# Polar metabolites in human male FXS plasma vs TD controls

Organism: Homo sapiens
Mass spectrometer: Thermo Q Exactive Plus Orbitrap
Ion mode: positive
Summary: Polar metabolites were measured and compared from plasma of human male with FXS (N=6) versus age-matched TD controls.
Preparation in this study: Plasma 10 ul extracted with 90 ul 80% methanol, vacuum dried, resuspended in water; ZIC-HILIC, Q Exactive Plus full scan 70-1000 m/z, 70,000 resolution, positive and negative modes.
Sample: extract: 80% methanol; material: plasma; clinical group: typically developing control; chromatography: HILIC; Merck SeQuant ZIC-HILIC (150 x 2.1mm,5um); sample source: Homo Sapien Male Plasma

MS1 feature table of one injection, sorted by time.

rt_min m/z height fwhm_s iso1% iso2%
3.72 405.199 8.5e4 117 - -
3.72 286.103 7.8e4 14 - -
3.72 100.040 5.9e4 12 - -
3.72 104.111 5.2e4 17 - -
3.72 369.351 5.1e4 30 - -
3.74 122.071 1.7e5 199 - -
3.74 302.142 1.2e5 23 - -
3.74 173.128 1.1e5 129 - -
3.74 220.064 7.7e4 24 - -
3.74 147.055 6.7e4 52 - -
3.74 257.959 6.4e4 56 - -
3.74 196.097 5.9e4 37 - -
3.74 158.027 5.5e4 16 - -
3.74 133.079 4.6e4 12 - -
3.74 283.175 4.2e4 10 - -
3.77 160.133 9.9e4 32 - -
3.77 271.074 7.5e4 10 - -
3.77 129.139 7.3e4 17 - -
3.77 122.096 6.7e4 17 - -
3.77 184.097 4.2e4 9 - -
3.79 180.102 1.6e5 37 - -
3.79 250.987 9.4e4 127 - -
3.79 208.108 8.7e4 108 - -
3.79 190.143 7.3e4 26 - -
3.79 205.097 7.0e4 14 - -
3.79 308.085 6.5e4 13 - -
3.79 135.092 4.9e4 24 - -
3.79 166.134 3.8e4 10 - -
3.81 185.092 1.9e5 132 - -
3.81 134.060 1.9e5 13 - -
3.81 257.980 1.1e5 9 - -
3.81 160.901 4.1e4 7 - -
3.84 114.128 1.3e5 40 - -
3.84 182.081 7.8e4 109 - -
3.84 100.051 5.6e4 37 - -
3.84 119.060 5.4e4 9 - -
3.86 158.129 2.1e5 122 - -
3.86 180.088 1.3e5 108 - -
3.86 195.088 1.0e5 71 - -
3.86 220.040 6.9e4 29 - -
3.86 117.066 5.7e4 42 - -
3.89 206.081 1.1e5 19 - -
3.89 204.123 7.7e4 29 - -
3.89 150.055 7.3e4 13 - -
3.89 116.090 7.1e4 48 - -
3.89 122.085 6.6e4 12 - -
3.89 209.128 5.4e4 40 - -
3.89 281.116 5.2e4 14 - -
3.89 303.123 4.7e4 12 - -
3.89 144.138 4.5e4 16 - -
3.91 151.061 4.7e5 20 - -
3.91 240.102 4.0e5 19 16 -
3.91 230.248 2.6e5 32 - -
3.91 170.064 1.4e5 52 - -
3.91 206.117 1.2e5 33 - -
3.91 148.087 8.7e4 105 - -
3.91 304.129 8.3e4 22 - -
3.91 240.142 7.5e4 111 - -
3.91 283.103 7.2e4 16 - -
3.91 241.093 5.9e4 9 - -
3.91 129.055 5.7e4 14 - -
3.93 169.061 4.9e5 32 - -
3.93 119.085 9.6e4 76 - -
3.93 312.130 8.8e4 14 - -
3.93 164.118 7.4e4 79 - -
3.93 161.071 6.7e4 61 - -
3.93 91.095 5.6e4 16 - -
3.93 175.086 5.5e4 19 - -
3.93 146.137 5.4e4 12 - -
3.93 75.056 5.0e4 23 - -
3.93 200.139 5.0e4 24 - -
3.93 213.094 4.3e4 19 - -
3.93 229.154 4.2e4 14 - -
3.96 172.133 6.7e4 58 - -
3.98 91.055 3.5e5 13 - -
3.98 178.133 1.4e5 12 - -
4.01 118.082 9.8e4 78 - -
4.01 287.123 7.7e4 27 - -
4.01 122.077 6.7e4 13 - -
4.01 128.107 5.4e4 26 - -
4.01 146.060 5.3e4 22 - -
4.01 215.139 5.2e4 19 - -
4.03 263.138 1.3e5 29 - -
4.03 88.051 8.9e4 78 - -
4.03 100.087 6.9e4 50 - -
4.03 230.102 6.6e4 40 - -
4.03 333.168 6.4e4 12 - -
4.03 181.133 4.9e4 14 - -
4.03 142.134 4.4e4 27 - -
4.05 162.058 2.4e5 25 - -
4.05 198.123 1.1e5 127 - -
4.05 108.081 7.9e4 94 - -
4.05 179.119 6.9e4 17 - -
4.05 142.105 6.7e4 32 - -
4.05 184.060 6.6e4 20 - -
4.05 183.076 5.7e4 9 - -
4.05 234.185 5.6e4 12 - -
4.05 196.080 4.8e4 14 - -
4.08 169.072 1.5e5 169 - -
4.08 145.032 1.4e5 23 - -
4.08 205.118 1.0e5 39 - -
4.08 133.076 1.0e5 85 - -
4.08 277.094 6.5e4 29 - -
4.08 192.088 5.6e4 14 - -
4.08 238.118 5.2e4 26 - -
4.08 112.112 4.9e4 29 - -
4.10 233.157 3.0e5 27 - -
4.10 155.081 2.6e5 135 - -
4.10 118.091 1.1e5 53 - -
4.10 236.035 1.0e5 40 - -
4.10 206.103 7.5e4 78 - -
4.10 122.086 7.2e4 17 - -
4.10 365.105 6.7e4 17 - -
4.10 182.117 4.2e4 6 - -
4.13 187.108 2.3e5 85 - -
4.13 170.081 1.6e5 53 - -
4.13 178.132 1.5e5 13 - -
4.13 216.066 8.2e4 23 - -
4.13 104.104 7.9e4 122 - -
4.13 242.284 7.7e4 105 - -
4.13 179.081 7.6e4 125 - -
4.13 208.023 7.5e4 25 - -
4.13 228.134 7.4e4 40 - -
4.13 156.102 7.1e4 40 - -
4.13 261.087 6.5e4 52 - -
4.13 160.901 6.4e4 20 - -
4.13 130.106 5.2e4 29 - -
4.13 150.091 5.1e4 43 - -
4.13 166.134 5.1e4 16 - -
4.13 176.875 4.9e4 9 - -
4.13 221.186 4.8e4 12 - -
4.15 109.076 2.1e5 141 - -
4.15 127.050 1.3e5 12 - -
4.15 118.082 1.2e5 22 - -
4.15 202.108 1.0e5 81 - -
4.15 128.090 6.6e4 13 - -
4.15 170.117 5.6e4 14 - -
4.15 326.280 4.5e4 16 - -
4.17 180.113 8.3e4 128 - -
4.17 207.087 6.2e4 78 - -
4.17 137.107 5.9e4 73 - -
4.17 193.108 5.7e4 48 - -
4.20 128.071 4.0e5 29 - -
4.20 186.112 3.8e5 17 - -
4.20 232.040 2.4e5 45 - -
4.20 212.103 1.7e5 32 - -
4.20 227.102 1.6e5 40 - -
4.20 126.066 1.2e5 32 - -
4.20 252.048 8.7e4 79 - -
4.20 255.155 7.8e4 99 - -
4.20 175.098 7.2e4 45 - -
4.20 97.040 6.6e4 72 - -
4.20 178.116 6.6e4 14 - -
4.20 232.118 5.0e4 23 - -
4.22 222.116 4.9e5 22 13 -
4.22 257.113 2.3e5 19 - -
4.22 126.074 2.0e5 145 - -
4.22 137.082 1.5e5 96 - -
4.22 210.076 5.8e4 10 - -
4.22 228.123 5.1e4 14 - -
4.25 195.106 1.3e5 127 - -
4.25 126.091 7.3e4 33 - -
4.25 160.133 7.0e4 13 - -
4.25 146.165 6.8e4 96 - -
4.25 100.051 6.2e4 20 - -
4.25 128.107 5.3e4 12 - -
4.27 128.953 1.6e5 79 - -
4.27 178.133 1.6e5 17 - -
4.27 161.096 9.1e4 129 - -
4.27 258.108 7.5e4 23 - -
4.27 177.095 7.0e4 59 - -
4.27 421.173 6.1e4 46 - -
4.27 207.076 4.0e4 14 - -
4.29 88.022 2.9e5 32 - -
4.29 276.180 2.7e5 26 - -
4.29 101.071 1.3e5 149 - -
4.29 263.081 9.5e4 92 - -
4.29 179.092 7.9e4 65 - -
4.29 169.133 6.9e4 92 - -
4.29 200.058 6.1e4 27 - -
4.29 206.129 5.6e4 29 - -
4.29 248.077 5.6e4 30 - -
4.29 222.123 5.5e4 45 - -
4.29 241.118 5.2e4 16 - -
4.29 236.072 4.9e4 13 - -
4.29 111.044 4.8e4 27 - -
4.29 201.160 4.5e4 25 - -
4.32 191.048 1.3e5 19 - -
4.32 244.097 7.7e4 20 - -
4.32 355.368 5.7e4 49 - -
4.32 231.112 5.5e4 19 - -
4.32 280.121 5.0e4 19 - -
4.32 184.133 4.8e4 14 - -
4.32 211.180 3.9e4 14 - -
4.32 247.106 3.8e4 12 - -
4.34 112.051 3.1e5 22 - -
4.34 106.106 2.0e5 131 - -
4.34 186.076 1.4e5 19 - -
4.37 200.092 1.8e5 22 - -
4.37 212.104 1.2e5 10 - -
